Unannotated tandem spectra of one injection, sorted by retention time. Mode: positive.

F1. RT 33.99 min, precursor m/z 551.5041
m/z | Int.
137.075 | 16
151.116 | 11
165.204 | 18
221.156 | 16
237.263 | 5
239.137 | 100
295.282 | 9
297.365 | 3
313.322 | 7
405.686 | 3
441.501 | 3
492.003 | 5
532.921 | 10
533.867 | 5

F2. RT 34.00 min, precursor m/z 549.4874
m/z | Int.
135.089 | 27
137.099 | 22
149.143 | 27
151.135 | 10
211.066 | 9
219.219 | 28
237.123 | 100
239.161 | 25
247.253 | 10
265.251 | 34
293.210 | 8
311.151 | 7
313.251 | 90
475.405 | 19

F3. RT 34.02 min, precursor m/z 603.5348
m/z | Int.
149.152 | 16
151.043 | 4
177.060 | 8
223.241 | 6
263.209 | 7
265.152 | 100
319.249 | 11
320.272 | 7
321.265 | 24
339.350 | 26
528.418 | 3
529.564 | 17
556.722 | 3
585.524 | 13

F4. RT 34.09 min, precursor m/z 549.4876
m/z | Int.
135.122 | 32
137.167 | 16
149.105 | 28
163.178 | 12
211.086 | 17
219.159 | 39
221.229 | 7
237.208 | 100
238.859 | 16
247.289 | 10
265.217 | 35
293.255 | 15
313.336 | 87
531.448 | 35

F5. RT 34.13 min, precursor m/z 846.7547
m/z | Int.
295.130 | 2
313.310 | 2
499.494 | 2
547.507 | 27
549.482 | 50
563.362 | 2
573.520 | 93
575.459 | 100
577.512 | 8
601.534 | 31
603.495 | 5
802.225 | 3
811.684 | 9
829.545 | 66

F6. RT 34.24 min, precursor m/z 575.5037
m/z | Int.
149.136 | 18
161.004 | 15
163.035 | 18
175.144 | 17
189.157 | 14
237.241 | 18
239.122 | 27
245.258 | 29
263.161 | 55
265.292 | 20
313.223 | 89
319.217 | 100
339.339 | 20
501.487 | 25

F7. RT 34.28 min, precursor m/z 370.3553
m/z | Int.
135.091 | 65
147.053 | 57
149.024 | 46
160.989 | 81
189.045 | 60
203.172 | 57
233.114 | 62
234.147 | 59
243.107 | 100
244.253 | 80
257.176 | 56
259.144 | 65
260.244 | 50
288.332 | 49

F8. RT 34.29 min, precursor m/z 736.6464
m/z | Int.
263.032 | 3
437.351 | 36
439.262 | 78
463.295 | 82
465.350 | 40
491.152 | 4
547.359 | 2
549.535 | 2
575.405 | 100
577.440 | 5
603.620 | 5
701.527 | 5
714.103 | 2
719.414 | 22

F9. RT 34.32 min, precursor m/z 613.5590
m/z | Int.
313.291 | 37
314.290 | 67
339.258 | 52
340.235 | 49
342.296 | 27
356.113 | 35
357.061 | 66
358.018 | 43
466.352 | 25
566.826 | 20
578.468 | 94
595.017 | 35
595.529 | 24
596.252 | 100

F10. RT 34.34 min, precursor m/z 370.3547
m/z | Int.
135.114 | 65
146.984 | 63
161.118 | 71
175.091 | 55
189.087 | 51
203.070 | 51
215.200 | 51
233.145 | 53
234.211 | 45
243.097 | 100
244.187 | 62
257.203 | 49
259.171 | 53
288.233 | 51

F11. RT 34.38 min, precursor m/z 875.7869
m/z | Int.
262.776 | 2
313.374 | 2
575.478 | 46
576.490 | 77
577.456 | 36
578.529 | 72
601.384 | 58
602.438 | 100
603.500 | 7
604.577 | 18
616.686 | 2
840.646 | 17
857.500 | 2
858.576 | 95

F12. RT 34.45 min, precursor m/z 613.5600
m/z | Int.
313.256 | 66
314.323 | 59
339.263 | 43
340.310 | 83
341.275 | 14
342.335 | 24
356.135 | 22
357.032 | 39
358.165 | 31
466.391 | 19
545.724 | 13
578.444 | 100
595.404 | 20
596.318 | 93

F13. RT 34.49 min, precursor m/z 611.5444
m/z | Int.
267.112 | 8
281.007 | 7
282.179 | 7
313.170 | 39
314.265 | 41
337.192 | 16
338.277 | 32
354.987 | 66
355.981 | 100
464.410 | 8
576.380 | 74
593.385 | 7
594.179 | 19
594.809 | 9

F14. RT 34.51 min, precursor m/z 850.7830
m/z | Int.
549.631 | 2
551.558 | 37
553.578 | 5
576.494 | 15
577.451 | 100
578.453 | 5
579.419 | 7
605.453 | 2
833.750 | 6

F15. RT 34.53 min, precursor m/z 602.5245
m/z | Int.
149.099 | 30
161.156 | 39
163.137 | 39
245.255 | 37
263.131 | 75
265.271 | 73
266.289 | 60
319.355 | 100
320.322 | 37
339.309 | 96
340.319 | 36
528.551 | 39
555.945 | 29
584.443 | 50

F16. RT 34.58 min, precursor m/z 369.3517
m/z | Int.
135.005 | 66
146.982 | 51
149.030 | 35
161.032 | 63
175.061 | 33
189.059 | 49
203.063 | 47
215.128 | 37
233.128 | 71
243.110 | 100
257.121 | 51
259.145 | 59
273.160 | 35
287.176 | 53

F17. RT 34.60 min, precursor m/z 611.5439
m/z | Int.
311.227 | 13
313.289 | 65
314.308 | 43
337.313 | 24
338.355 | 22
339.286 | 8
340.339 | 7
355.151 | 64
356.019 | 97
372.037 | 9
576.538 | 100
577.957 | 5
593.433 | 26
594.447 | 18

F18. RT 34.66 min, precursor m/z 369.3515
m/z | Int.
134.988 | 64
147.011 | 51
149.009 | 36
161.027 | 78
189.066 | 47
203.100 | 53
215.091 | 38
229.118 | 30
233.126 | 65
243.136 | 100
257.234 | 55
259.186 | 49
273.150 | 40
287.185 | 58

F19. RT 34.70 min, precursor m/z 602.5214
m/z | Int.
161.171 | 20
163.077 | 31
245.251 | 20
263.288 | 40
265.217 | 100
266.172 | 26
319.323 | 61
320.365 | 50
339.345 | 47
340.273 | 31
510.517 | 20
528.508 | 51
533.695 | 36
546.617 | 42

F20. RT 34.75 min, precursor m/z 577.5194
m/z | Int.
134.990 | 11
137.131 | 6
149.110 | 12
151.100 | 6
163.154 | 7
177.172 | 7
221.151 | 10
239.018 | 30
247.185 | 29
265.190 | 100
313.276 | 31
320.234 | 7
321.226 | 20
503.516 | 20

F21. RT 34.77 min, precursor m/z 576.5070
m/z | Int.
135.106 | 20
149.104 | 32
175.138 | 26
245.293 | 23
263.187 | 57
264.264 | 42
265.233 | 25
266.180 | 21
313.189 | 83
314.257 | 57
319.280 | 100
320.334 | 71
339.287 | 20
502.344 | 23

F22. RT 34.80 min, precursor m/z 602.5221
m/z | Int.
245.215 | 26
263.275 | 32
264.158 | 58
265.199 | 100
266.284 | 65
319.355 | 94
320.332 | 92
321.230 | 39
337.293 | 31
339.363 | 71
340.411 | 64
528.520 | 62
546.324 | 100
583.566 | 26

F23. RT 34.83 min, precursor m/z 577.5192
m/z | Int.
135.063 | 13
149.062 | 10
150.988 | 10
163.093 | 8
165.133 | 6
221.060 | 9
239.021 | 31
247.193 | 28
265.168 | 100
313.231 | 39
314.348 | 6
320.295 | 9
321.289 | 20
503.419 | 14

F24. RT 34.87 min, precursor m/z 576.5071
m/z | Int.
161.029 | 30
163.155 | 52
237.199 | 29
239.180 | 42
245.091 | 42
246.283 | 29
263.260 | 87
264.249 | 29
265.333 | 48
313.198 | 76
314.329 | 83
319.157 | 100
320.305 | 96
502.546 | 32

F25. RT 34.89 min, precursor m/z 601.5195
m/z | Int.
149.074 | 18
175.068 | 23
245.242 | 25
263.166 | 79
265.158 | 93
319.233 | 88
327.261 | 28
328.297 | 26
337.396 | 29
339.245 | 100
440.500 | 21
527.490 | 81
545.554 | 38
583.331 | 18

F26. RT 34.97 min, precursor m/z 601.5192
m/z | Int.
149.131 | 24
163.111 | 20
175.111 | 22
245.298 | 39
247.234 | 20
263.112 | 69
265.174 | 76
319.203 | 100
327.234 | 18
337.322 | 29
339.232 | 82
440.441 | 20
527.554 | 49
545.540 | 47

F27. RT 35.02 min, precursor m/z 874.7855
m/z | Int.
313.320 | 2
339.407 | 2
573.599 | 1
575.457 | 76
576.437 | 4
577.408 | 43
600.434 | 8
601.412 | 100
602.503 | 2
603.465 | 12
619.375 | 1
839.681 | 5
856.584 | 4
857.536 | 49

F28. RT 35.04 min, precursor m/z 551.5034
m/z | Int.
135.168 | 4
137.149 | 15
139.090 | 4
151.137 | 15
165.160 | 18
221.055 | 20
238.989 | 100
295.168 | 5
313.335 | 12
477.667 | 7
482.852 | 9
504.734 | 6
516.452 | 4
533.434 | 14

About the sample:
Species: Mus musculus
Acquired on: LTQ-FT Thermo Scientific
Treatment: fasted, normal chow diet
Method: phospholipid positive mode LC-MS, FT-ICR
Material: hepatocyte lipid droplets
Genotype: wild type
Dataset: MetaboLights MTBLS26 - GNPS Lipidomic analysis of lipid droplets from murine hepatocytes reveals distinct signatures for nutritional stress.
